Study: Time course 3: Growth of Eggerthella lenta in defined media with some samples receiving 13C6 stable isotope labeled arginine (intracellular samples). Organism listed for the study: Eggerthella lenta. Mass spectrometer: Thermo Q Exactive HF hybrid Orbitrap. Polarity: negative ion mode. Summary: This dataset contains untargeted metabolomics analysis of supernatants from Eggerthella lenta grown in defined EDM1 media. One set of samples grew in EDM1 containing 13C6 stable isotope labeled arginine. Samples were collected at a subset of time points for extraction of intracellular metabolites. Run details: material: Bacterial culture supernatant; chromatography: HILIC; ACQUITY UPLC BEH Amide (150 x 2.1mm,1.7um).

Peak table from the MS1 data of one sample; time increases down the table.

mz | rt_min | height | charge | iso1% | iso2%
162.9138 | 7.06 | 2.2e4 | - | - | -
175.9087 | 7.06 | 1.5e4 | - | - | -
231.9388 | 7.06 | 1.3e4 | - | - | -
187.8889 | 7.06 | 1.2e4 | - | - | -
484.7909 | 7.06 | 1.0e4 | - | - | -
239.8716 | 7.06 | 9.4e3 | - | - | -
210.8211 | 7.06 | 8.7e3 | - | - | -
385.8336 | 7.08 | 1.8e4 | - | - | -
394.7562 | 7.08 | 1.7e4 | - | - | -
293.1761 | 7.08 | 1.7e4 | - | - | -
362.8759 | 7.08 | 1.3e4 | - | - | -
162.9311 | 7.08 | 1.3e4 | - | - | -
302.8988 | 7.08 | 1.2e4 | - | - | -
211.9146 | 7.08 | 1.1e4 | - | - | -
384.7274 | 7.08 | 9.6e3 | - | - | -
99.9076 | 7.08 | 9.2e3 | - | - | -
92.9201 | 7.08 | 7.4e3 | - | - | -
83.9879 | 7.08 | 6.9e3 | - | - | -
337.7968 | 7.09 | 1.6e4 | - | - | -
231.9249 | 7.09 | 1.4e4 | - | - | -
100.9300 | 7.11 | 6.4e4 | - | - | -
289.8856 | 7.11 | 3.6e4 | - | - | -
361.8162 | 7.11 | 1.6e4 | - | - | -
197.8569 | 7.11 | 1.4e4 | - | - | -
144.9171 | 7.13 | 4.6e4 | - | - | -
91.0051 | 7.13 | 3.3e4 | - | - | -
278.8286 | 7.13 | 1.4e4 | - | - | -
189.9212 | 7.13 | 9.3e3 | - | - | -
242.8543 | 7.15 | 2.4e4 | - | - | -
281.9501 | 7.15 | 1.7e4 | - | - | -
134.8916 | 7.15 | 1.6e4 | - | - | -
292.8368 | 7.15 | 1.4e4 | - | - | -
355.9122 | 7.15 | 1.1e4 | - | - | -
100.6485 | 7.15 | 1.1e4 | - | - | -
276.0178 | 7.15 | 1.1e4 | - | - | -
98.9068 | 7.15 | 8.9e3 | - | - | -
98.9571 | 7.15 | 8.3e3 | - | - | -
198.8645 | 7.16 | 6.1e4 | - | - | -
90.9336 | 7.16 | 4.9e4 | - | - | -
148.9187 | 7.16 | 4.4e4 | - | - | -
372.8083 | 7.16 | 4.4e4 | - | - | -
91.0204 | 7.16 | 3.5e4 | - | - | -
118.9327 | 7.16 | 3.2e4 | - | - | -
200.8510 | 7.16 | 2.2e4 | - | - | -
261.8511 | 7.16 | 2.2e4 | - | - | -
333.8962 | 7.16 | 1.4e4 | - | - | -
123.0088 | 7.16 | 1.3e4 | - | - | -
138.9070 | 7.16 | 1.2e4 | - | - | -
188.8878 | 7.16 | 1.2e4 | - | - | -
255.7911 | 7.16 | 1.1e4 | - | - | -
273.8834 | 7.16 | 1.0e4 | - | - | -
85.9996 | 7.16 | 9.7e3 | - | - | -
83.9308 | 7.17 | 3.1e4 | - | - | -
197.9095 | 7.17 | 1.6e4 | - | - | -
387.8336 | 7.17 | 1.3e4 | - | - | -
136.8986 | 7.17 | 1.0e4 | - | - | -
237.8175 | 7.17 | 9.2e3 | - | - | -
113.9280 | 7.17 | 9.1e3 | - | - | -
215.8461 | 7.17 | 8.0e3 | - | - | -
114.0562 | 7.18 | 8.6e3 | - | - | -
284.8414 | 7.21 | 2.0e4 | - | - | -
115.9158 | 7.21 | 7.4e4 | - | - | -
95.9762 | 7.21 | 1.9e4 | - | - | -
286.8412 | 7.21 | 1.2e4 | - | - | -
256.8465 | 7.23 | 5.1e4 | - | - | -
90.9883 | 7.23 | 4.4e4 | - | - | -
313.8369 | 7.23 | 4.3e4 | - | - | -
202.8576 | 7.23 | 3.7e4 | - | - | -
277.8285 | 7.23 | 3.4e4 | - | - | -
97.9314 | 7.23 | 3.3e4 | - | - | -
206.9059 | 7.23 | 2.6e4 | - | - | -
316.7793 | 7.23 | 1.8e4 | - | - | -
373.8081 | 7.23 | 1.6e4 | - | - | -
299.7766 | 7.23 | 1.5e4 | - | - | -
296.8288 | 7.23 | 1.5e4 | - | - | -
219.8329 | 7.23 | 1.3e4 | - | - | -
82.9720 | 7.23 | 1.3e4 | - | - | -
334.7979 | 7.23 | 1.3e4 | - | - | -
157.8628 | 7.23 | 1.2e4 | - | - | -
197.8568 | 7.23 | 1.2e4 | - | - | -
314.8350 | 7.23 | 1.2e4 | - | - | -
159.8926 | 7.23 | 1.1e4 | - | - | -
104.9538 | 7.23 | 1.1e4 | - | - | -
105.0194 | 7.23 | 9.5e3 | - | - | -
311.8336 | 7.24 | 3.5e4 | - | - | -
262.9120 | 7.24 | 1.9e4 | - | - | -
275.8879 | 7.24 | 1.5e4 | - | - | -
173.9217 | 7.24 | 1.2e4 | - | - | -
176.8592 | 7.24 | 1.2e4 | - | - | -
338.7955 | 7.25 | 1.4e4 | - | - | -
89.9258 | 7.25 | 1.0e4 | - | - | -
161.9354 | 7.25 | 9.9e3 | - | - | -
236.9295 | 7.26 | 1.5e4 | - | - | -
144.9172 | 7.27 | 5.1e4 | - | - | -
379.8213 | 7.27 | 2.1e4 | - | - | -
307.8965 | 7.27 | 1.6e4 | - | - | -
339.8282 | 7.27 | 1.0e4 | - | - | -
417.8054 | 7.27 | 1.0e4 | - | - | -
202.8632 | 7.27 | 9.6e3 | - | - | -
91.0194 | 7.28 | 3.9e4 | - | - | -
